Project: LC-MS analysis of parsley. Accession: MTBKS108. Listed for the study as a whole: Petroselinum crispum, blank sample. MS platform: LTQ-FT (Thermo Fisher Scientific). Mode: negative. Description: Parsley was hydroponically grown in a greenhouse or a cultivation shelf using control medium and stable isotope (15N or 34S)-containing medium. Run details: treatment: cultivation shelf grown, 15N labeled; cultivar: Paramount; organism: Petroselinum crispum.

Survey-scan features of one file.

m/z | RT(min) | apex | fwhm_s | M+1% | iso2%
612.6499 | 24.89 | 3.1e4 | 18 | - | -
750.2120 | 24.89 | 3.1e4 | 16 | - | -
614.7467 | 24.89 | 3.0e4 | 18 | - | -
429.1249 | 24.89 | 2.6e4 | 14 | - | -
748.6484 | 24.89 | 2.4e4 | 16 | - | -
437.1065 | 24.89 | 2.4e4 | 16 | - | -
1124.1281 | 24.89 | 2.4e4 | 16 | - | -
562.0761 | 24.89 | 2.3e4 | 18 | - | -
1120.6221 | 24.89 | 2.3e4 | 16 | - | -
950.3192 | 24.89 | 2.1e4 | 10 | 75 | -
729.2463 | 24.89 | 2.0e4 | 16 | 35 | -
1077.4105 | 24.92 | 7.4e4 | 8 | 84 | -
732.1774 | 24.92 | 5.9e4 | 14 | 28 | -
469.0965 | 24.92 | 4.6e4 | 20 | - | -
385.1392 | 24.92 | 4.0e4 | 10 | 19 | 70
562.9570 | 24.92 | 3.3e4 | 18 | - | -
964.8388 | 24.92 | 3.1e4 | 16 | - | -
424.1460 | 24.92 | 2.9e4 | 12 | - | -
385.1276 | 24.92 | 2.9e4 | 12 | 29 | -
517.7187 | 24.92 | 2.9e4 | 16 | - | -
962.2540 | 24.92 | 2.8e4 | 16 | - | -
967.4367 | 24.92 | 2.6e4 | 14 | - | -
1247.4811 | 24.92 | 2.6e4 | 10 | 126 | -
519.2153 | 24.92 | 2.5e4 | 16 | 34 | -
516.9737 | 24.92 | 2.4e4 | 18 | - | -
207.0875 | 24.92 | 2.4e4 | 14 | - | -
959.6833 | 24.92 | 2.4e4 | 16 | - | -
560.3227 | 24.92 | 2.3e4 | 18 | - | -
561.1982 | 24.92 | 2.3e4 | 14 | - | -
539.1018 | 24.92 | 2.3e4 | 16 | - | -
747.0915 | 24.92 | 2.2e4 | 16 | - | -
677.0310 | 24.92 | 2.1e4 | 18 | - | -
649.2558 | 24.96 | 2.3e4 | 16 | - | -
635.2402 | 25.10 | 1.0e5 | 20 | 25 | 5
295.1032 | 25.10 | 6.5e4 | 8 | - | -
421.1350 | 25.10 | 3.8e4 | 15 | 19 | -
547.1879 | 25.24 | 2.9e4 | 23 | 20 | -
693.2450 | 25.37 | 3.4e4 | 31 | 29 | -
591.2137 | 25.61 | 3.5e4 | 38 | 22 | -
309.1188 | 25.72 | 4.1e4 | 29 | 11 | 2
